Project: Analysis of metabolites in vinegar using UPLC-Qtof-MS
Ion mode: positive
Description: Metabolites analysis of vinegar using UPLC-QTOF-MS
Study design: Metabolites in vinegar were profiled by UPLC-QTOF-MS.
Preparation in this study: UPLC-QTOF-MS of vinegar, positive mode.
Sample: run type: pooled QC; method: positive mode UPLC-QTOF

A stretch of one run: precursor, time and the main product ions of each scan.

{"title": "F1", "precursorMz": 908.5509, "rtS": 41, "peaks": [[133.0858,1],[177.1114,1],[265.1628,1],[309.1918,1],[329.1904,2],[373.2145,2],[401.2356,1],[417.2439,1],[477.2794,1],[485.2839,1],[639.3493,1],[639.3762,4],[683.4011,1],[697.4156,1],[743.4418,12],[760.4681,21],[787.4741,6],[891.5303,15],[891.5635,3],[892.5216,1],[905.7679,1],[908.5586,100]]}

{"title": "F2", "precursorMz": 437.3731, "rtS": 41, "peaks": [[81.0689,4],[95.0846,4],[109.0999,3],[121.1010,3],[133.0985,3],[135.1164,3],[145.1005,3],[159.1144,3],[247.2067,3],[262.2174,3],[276.2324,4],[356.3342,4],[357.3135,7],[359.3347,4],[366.3182,5],[367.3014,21],[375.3257,7],[384.3282,46],[385.3127,100],[402.3410,66],[403.3228,41],[420.3485,11]]}

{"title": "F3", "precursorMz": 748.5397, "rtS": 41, "peaks": [[133.0848,3],[173.1129,2],[191.1280,6],[231.1553,2],[249.1694,2],[256.2648,6],[307.2117,4],[308.2973,7],[365.2559,5],[423.3044,2],[481.3354,3],[539.3959,3],[558.4406,100],[731.5037,5],[731.5283,11],[748.5459,18]]}

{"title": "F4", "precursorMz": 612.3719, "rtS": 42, "peaks": [[89.0586,27],[105.0676,21],[121.0654,14],[133.0856,71],[165.0909,11],[177.1107,35],[209.1218,10],[221.0811,9],[221.1372,12],[225.1237,11],[265.1732,9],[269.1556,46],[295.1682,11],[313.1793,27],[355.0683,27],[356.0725,19],[357.0646,43],[457.3359,13],[491.0522,9],[491.2897,35],[595.3528,100],[612.3750,44]]}

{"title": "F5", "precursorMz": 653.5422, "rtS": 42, "peaks": [[245.2289,12],[263.2342,11],[278.2445,7],[290.2492,9],[291.2283,21],[296.2653,26],[306.2455,18],[308.2627,7],[309.2447,26],[324.2556,40],[336.2547,18],[338.2682,14],[352.2533,7],[354.2600,16],[354.2776,6],[356.2745,6],[372.2853,6],[618.5126,19],[626.4203,22],[635.5138,14],[636.5247,100],[653.5485,13]]}

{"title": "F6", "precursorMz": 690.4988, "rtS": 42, "peaks": [[115.0750,5],[117.0897,6],[133.0849,15],[173.1175,12],[175.1304,5],[177.1113,9],[191.1289,11],[249.1716,9],[307.2144,7],[337.2596,6],[365.2533,8],[415.2537,6],[459.2872,53],[559.4772,9],[615.4351,5],[641.4870,34],[658.5158,100],[660.5084,9],[663.5015,7],[672.5099,55],[673.3783,5],[673.4781,43]]}

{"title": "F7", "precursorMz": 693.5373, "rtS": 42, "peaks": [[306.2398,3],[338.2701,4],[340.2821,5],[411.3141,4],[507.4041,3],[559.4704,5],[562.5031,3],[638.5449,7],[647.5226,3],[657.5354,5],[663.5468,7],[666.4129,8],[666.4346,4],[672.4995,5],[672.5414,3],[673.4747,9],[675.5279,36],[676.4625,5],[690.4744,3],[690.5084,22],[690.5368,3],[693.5367,100]]}

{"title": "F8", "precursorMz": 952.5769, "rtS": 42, "peaks": [[133.0848,1],[177.1123,1],[265.1630,1],[329.1909,1],[373.2131,1],[477.2817,1],[683.4020,2],[743.4389,1],[787.4654,7],[804.4922,20],[831.5012,3],[935.5593,14],[952.5876,100]]}

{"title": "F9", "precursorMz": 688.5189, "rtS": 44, "peaks": [[89.0593,10],[133.0860,17],[141.1638,3],[177.1123,14],[221.1392,6],[257.2488,2],[265.1644,4],[273.2453,3],[309.1898,3],[353.2171,3],[397.2447,3],[415.2559,3],[459.2831,3],[503.3101,44],[599.4415,3],[643.4678,66],[660.4945,100],[671.5010,20],[688.5266,49]]}

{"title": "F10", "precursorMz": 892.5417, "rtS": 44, "peaks": [[133.0858,1],[177.1128,1],[221.1382,1],[225.1283,1],[373.2202,1],[727.4344,1],[771.4584,1],[831.5043,6],[848.5232,21],[875.5214,16],[892.5494,100]]}

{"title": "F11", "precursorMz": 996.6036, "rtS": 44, "peaks": [[875.5219,17],[892.5459,98],[979.5776,7],[979.6105,3],[996.6152,100]]}

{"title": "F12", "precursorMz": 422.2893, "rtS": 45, "peaks": [[141.0699,9],[149.0224,3],[193.0492,16],[230.2487,3],[256.2658,100],[274.2770,13],[422.2937,63]]}

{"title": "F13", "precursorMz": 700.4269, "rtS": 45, "peaks": [[89.0589,9],[105.0691,4],[121.0654,3],[131.0699,3],[133.0853,17],[175.0967,2],[177.1122,13],[221.1421,4],[251.1409,2],[265.1638,4],[269.1546,12],[309.1921,2],[313.1786,6],[401.2358,2],[445.2581,3],[579.3338,4],[579.3571,3],[595.3551,2],[639.3807,3],[665.4520,4],[683.4077,77],[700.4331,100]]}

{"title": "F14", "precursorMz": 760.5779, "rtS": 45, "peaks": [[89.0589,2],[133.0855,4],[177.1120,4],[547.3350,13],[687.4933,45],[704.5217,100],[743.5572,2],[760.5858,10]]}

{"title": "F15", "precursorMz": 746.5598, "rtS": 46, "peaks": [[89.0586,4],[133.0843,10],[177.1115,10],[221.1373,4],[265.1679,3],[269.1544,4],[270.1577,2],[271.2617,2],[313.1808,3],[315.2899,3],[353.2202,2],[385.2278,2],[547.3341,20],[623.3434,3],[625.3688,3],[683.4033,4],[727.4305,45],[729.4410,23],[729.5332,20],[729.5671,3],[744.4546,93],[746.5629,100]]}

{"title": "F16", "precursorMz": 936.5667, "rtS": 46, "peaks": [[133.0854,1],[177.1129,1],[591.3611,2],[731.5197,12],[748.5477,39],[815.4814,1],[919.5501,13],[936.5753,100]]}

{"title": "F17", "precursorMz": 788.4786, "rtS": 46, "peaks": [[89.0588,3],[133.0852,5],[177.1115,4],[221.1389,2],[265.1628,2],[269.1555,3],[313.1804,2],[591.3551,4],[731.5168,27],[748.5449,84],[771.4599,37],[788.4855,100]]}

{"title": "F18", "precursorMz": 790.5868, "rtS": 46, "peaks": [[89.0596,2],[133.0863,6],[177.1114,4],[221.1405,3],[265.1623,2],[269.1580,2],[309.1939,2],[591.3619,12],[683.3904,2],[771.4540,33],[773.4668,16],[773.5648,17],[788.4859,88],[790.5871,100]]}

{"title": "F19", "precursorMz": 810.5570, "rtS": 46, "peaks": [[635.3869,3],[775.5460,21],[792.5727,100],[793.5344,4],[810.5604,17]]}

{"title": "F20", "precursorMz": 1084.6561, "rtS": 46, "peaks": [[963.5651,10],[980.6003,100],[1067.6434,3],[1084.6685,55]]}

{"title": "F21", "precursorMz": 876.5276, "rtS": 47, "peaks": [[133.0857,1],[177.1124,1],[819.5712,8],[836.5974,45],[859.5118,17],[876.5377,100]]}

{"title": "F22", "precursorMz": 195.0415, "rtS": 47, "peaks": [[43.0289,4],[58.0403,16],[70.0650,76],[98.0595,67],[110.9998,14],[117.0454,5],[118.0513,5],[121.0762,8],[125.0150,17],[126.0130,7],[131.0605,3],[132.0682,21],[135.0985,3],[137.0040,9],[138.0115,5],[139.0071,15],[140.0276,9],[150.0101,8],[153.0230,100],[160.0740,7],[167.0777,6],[178.0182,17]]}

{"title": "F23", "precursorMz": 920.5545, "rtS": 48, "peaks": [[863.6015,4],[880.6270,36],[903.5427,12],[920.5640,100]]}

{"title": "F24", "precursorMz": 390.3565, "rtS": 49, "peaks": [[132.1009,2],[238.2536,3],[256.2656,58],[284.2991,2],[300.2932,81],[328.3214,17],[344.3202,8],[362.3273,100],[390.3620,29]]}

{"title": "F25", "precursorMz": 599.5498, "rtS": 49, "peaks": [[256.2645,3],[282.2627,34],[326.2862,11],[555.5306,100],[599.5583,97]]}

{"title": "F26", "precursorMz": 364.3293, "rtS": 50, "peaks": [[256.2651,9],[300.2915,85],[301.2917,4],[302.2966,21],[362.3291,100],[364.3341,34]]}

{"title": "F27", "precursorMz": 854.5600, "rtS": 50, "peaks": [[184.0728,11],[795.5069,4],[834.6037,100]]}

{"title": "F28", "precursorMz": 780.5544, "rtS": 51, "peaks": [[184.0724,34],[627.5376,7],[768.5925,48],[780.5637,100]]}

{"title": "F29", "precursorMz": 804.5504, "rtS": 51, "peaks": [[184.0727,13],[745.4820,3],[782.5723,100],[804.5580,51]]}

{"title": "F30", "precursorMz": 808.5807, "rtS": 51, "peaks": [[184.0736,17],[806.5755,19],[808.5898,100]]}

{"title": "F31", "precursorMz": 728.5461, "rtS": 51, "peaks": [[133.0910,5],[263.2409,5],[337.2658,25],[337.2802,34],[339.2847,14],[390.2750,9],[391.2826,23],[392.2943,55],[587.5054,76],[587.5338,100]]}

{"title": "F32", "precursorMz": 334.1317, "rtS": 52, "peaks": [[81.0440,11],[107.0583,2],[122.0703,100],[123.0783,45],[126.0350,11],[137.0806,4],[139.0974,18],[150.0644,6],[163.0957,3],[167.0922,3],[191.1261,3],[219.1252,2],[219.1736,4],[228.2326,6],[272.2576,39],[304.1244,3],[306.1430,3],[334.1328,57]]}

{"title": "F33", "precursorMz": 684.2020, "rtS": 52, "peaks": [[147.0632,3],[207.0301,3],[221.0832,11],[281.0525,13],[295.1029,8],[341.0214,21],[355.0706,28],[355.0826,11],[363.3095,3],[381.3172,16],[399.3261,2],[400.9795,2],[417.3370,4],[429.0878,100],[445.1203,3],[489.0492,3],[563.1118,3],[684.2032,46]]}

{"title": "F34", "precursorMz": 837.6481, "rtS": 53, "peaks": [[184.0721,15],[785.5906,100]]}

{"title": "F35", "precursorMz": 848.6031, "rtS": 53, "peaks": [[184.0731,11],[575.5170,2],[837.6121,100]]}

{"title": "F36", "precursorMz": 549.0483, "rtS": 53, "peaks": [[177.1172,5],[307.9754,33],[361.9937,5],[362.9976,54],[364.0141,3],[381.3205,35],[549.0455,100]]}

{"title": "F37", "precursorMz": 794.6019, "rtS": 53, "peaks": [[184.0730,27],[786.6055,57],[794.6110,100]]}

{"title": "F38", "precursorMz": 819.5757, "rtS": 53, "peaks": [[184.0719,10],[794.6059,100],[819.5842,6]]}

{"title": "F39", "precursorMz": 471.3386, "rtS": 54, "peaks": [[71.0840,5],[85.1001,4],[89.0576,10],[133.0827,12],[213.1675,6],[242.2119,4],[255.2122,13],[272.2172,13],[275.1645,11],[363.3108,15],[364.3112,42],[381.3060,16],[381.3275,18],[382.3251,100],[389.2840,11],[399.3283,39],[400.3157,30],[400.3347,22],[417.3399,16],[418.3315,8],[418.3536,30],[453.2998,11]]}

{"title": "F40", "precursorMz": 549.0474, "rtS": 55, "peaks": [[89.0568,15],[307.9847,8],[309.0800,25],[334.0528,35],[361.9798,3],[362.9772,8],[362.9913,35],[505.0827,27],[549.0491,100]]}

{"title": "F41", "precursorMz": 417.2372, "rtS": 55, "peaks": [[69.0717,4],[89.0613,2],[119.0820,2],[121.1012,9],[123.0531,2],[127.1087,4],[129.0546,2],[149.0220,8],[155.0108,20],[173.1272,6],[199.1507,6],[227.1786,3],[245.2329,10],[251.1820,5],[253.1937,7],[273.2241,11],[281.2287,18],[295.2443,15],[363.3002,24],[381.3171,100],[399.2861,17],[399.3256,66]]}

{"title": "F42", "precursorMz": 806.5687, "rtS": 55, "peaks": [[184.0733,20],[782.5764,24],[806.5747,100]]}

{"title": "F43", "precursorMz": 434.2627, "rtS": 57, "peaks": [[67.0562,7],[71.0870,4],[81.0694,19],[85.1000,5],[95.0826,16],[98.9834,18],[99.0804,4],[109.0985,16],[121.0982,12],[123.1213,10],[127.1109,3],[147.1202,5],[149.0196,4],[151.1460,9],[155.0078,100],[161.1432,6],[175.1531,11],[179.1409,3],[245.2274,25],[263.2373,53]]}

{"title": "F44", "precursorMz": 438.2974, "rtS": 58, "peaks": [[81.0701,4],[85.0995,16],[89.0642,12],[97.0988,12],[123.1204,14],[155.0104,100],[265.1274,21],[385.3120,33]]}

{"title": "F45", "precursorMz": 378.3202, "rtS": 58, "peaks": [[70.0644,3],[149.1312,4],[197.0767,10],[228.2200,8],[272.0913,11],[272.2623,33],[295.2376,15],[312.3278,23],[316.2902,54],[330.3359,100],[378.3177,32]]}

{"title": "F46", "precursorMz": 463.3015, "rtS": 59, "peaks": [[46.0661,6],[73.0430,5],[89.0572,5],[133.0887,2],[145.1004,7],[147.0713,10],[207.0292,5],[223.0633,11],[269.1896,3],[303.1964,13],[341.0152,21],[342.0214,100],[342.0415,7],[365.3183,11],[430.1007,12],[445.3318,12],[463.3058,24]]}

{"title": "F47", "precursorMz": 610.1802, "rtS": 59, "peaks": [[221.0836,14],[267.0008,4],[281.0529,10],[355.0704,100],[371.1054,2],[381.3144,3],[400.9862,6],[415.0357,6],[489.0539,7],[577.1295,6]]}

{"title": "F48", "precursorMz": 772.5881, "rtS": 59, "peaks": [[86.0963,1],[184.0726,28],[729.4996,1],[736.4469,1],[756.5556,14],[770.2416,1],[772.5949,100]]}

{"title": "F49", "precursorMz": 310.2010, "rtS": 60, "peaks": [[57.0636,6],[59.0482,12],[101.0575,12],[122.0680,13],[127.0706,5],[155.0676,8],[162.0518,5],[236.1263,12],[261.1318,10],[310.2052,100]]}

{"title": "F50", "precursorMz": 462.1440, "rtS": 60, "peaks": [[46.0651,3],[73.0461,6],[95.0805,3],[147.0645,16],[147.0769,5],[207.0382,2],[341.0165,100],[365.3253,19],[383.3316,15],[426.3467,14],[429.0840,12],[444.3982,10]]}

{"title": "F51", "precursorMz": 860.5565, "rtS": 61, "peaks": [[184.0724,13],[758.5703,100]]}

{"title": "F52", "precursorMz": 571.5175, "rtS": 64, "peaks": [[133.0844,2],[256.2623,15],[272.2574,1],[274.2895,5],[282.2561,4],[298.2535,3],[344.3144,1],[388.3243,2],[494.4058,41],[571.5244,100]]}

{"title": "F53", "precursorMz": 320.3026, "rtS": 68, "peaks": [[70.0642,2],[88.0747,7],[89.0777,3],[102.0894,3],[103.0931,2],[256.2639,13],[257.2679,17],[258.2698,73],[302.2954,6],[320.3069,100]]}

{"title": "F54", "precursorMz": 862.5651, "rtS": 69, "peaks": [[184.0719,23],[262.0455,3],[262.0604,2],[275.2757,2],[563.5103,2],[575.5045,3],[647.5118,3],[772.5325,5],[772.5862,100],[772.6119,55],[772.6665,4],[803.5031,7],[805.5499,9],[844.5877,3],[845.5781,4]]}

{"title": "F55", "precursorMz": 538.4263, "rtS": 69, "peaks": [[133.0861,2],[147.0641,5],[149.0604,2],[223.0685,3],[256.2612,5],[274.2737,2],[281.0499,17],[282.0537,8],[282.2696,3],[283.0476,22],[300.2893,17],[328.9659,2],[341.0192,2],[343.0205,3],[344.3154,5],[362.3281,26],[415.0416,3],[416.0392,3],[417.0325,19],[432.3662,4],[505.1087,8],[538.4309,100]]}

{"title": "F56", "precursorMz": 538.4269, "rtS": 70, "peaks": [[89.0591,2],[133.0851,1],[147.0666,4],[149.0597,1],[177.1123,2],[221.0876,1],[274.2755,1],[281.0521,15],[282.0536,8],[283.0481,18],[328.9683,2],[341.0291,2],[343.0182,5],[344.3166,5],[415.0387,3],[416.0345,2],[417.0361,11],[432.3672,2],[432.3887,2],[505.1094,6],[521.1241,1],[538.4317,100]]}

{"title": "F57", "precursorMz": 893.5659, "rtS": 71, "peaks": [[184.0729,39],[808.6142,26],[820.5553,33],[838.5801,20],[847.5852,67],[848.5235,37],[848.5820,100],[848.6224,7],[848.6572,13]]}

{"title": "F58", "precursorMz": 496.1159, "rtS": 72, "peaks": [[155.0363,3],[194.1433,3],[256.2654,9],[300.2911,69],[334.0638,49],[362.3299,100]]}

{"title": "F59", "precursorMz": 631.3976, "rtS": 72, "peaks": [[89.0586,14],[105.0698,69],[133.0839,21],[147.0841,4],[175.0984,7],[177.1160,20],[225.1299,6],[279.1598,6],[313.1975,3],[327.1767,20],[334.0674,100],[629.3766,9]]}

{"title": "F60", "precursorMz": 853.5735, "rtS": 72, "peaks": [[60.0802,1],[184.0726,7],[780.5240,1],[794.4871,3],[797.5584,2],[823.5822,13],[824.5204,3],[824.5344,2],[824.5619,7],[824.6014,11],[824.6429,10],[824.6917,3],[835.5598,3],[835.5908,1],[853.5778,100]]}
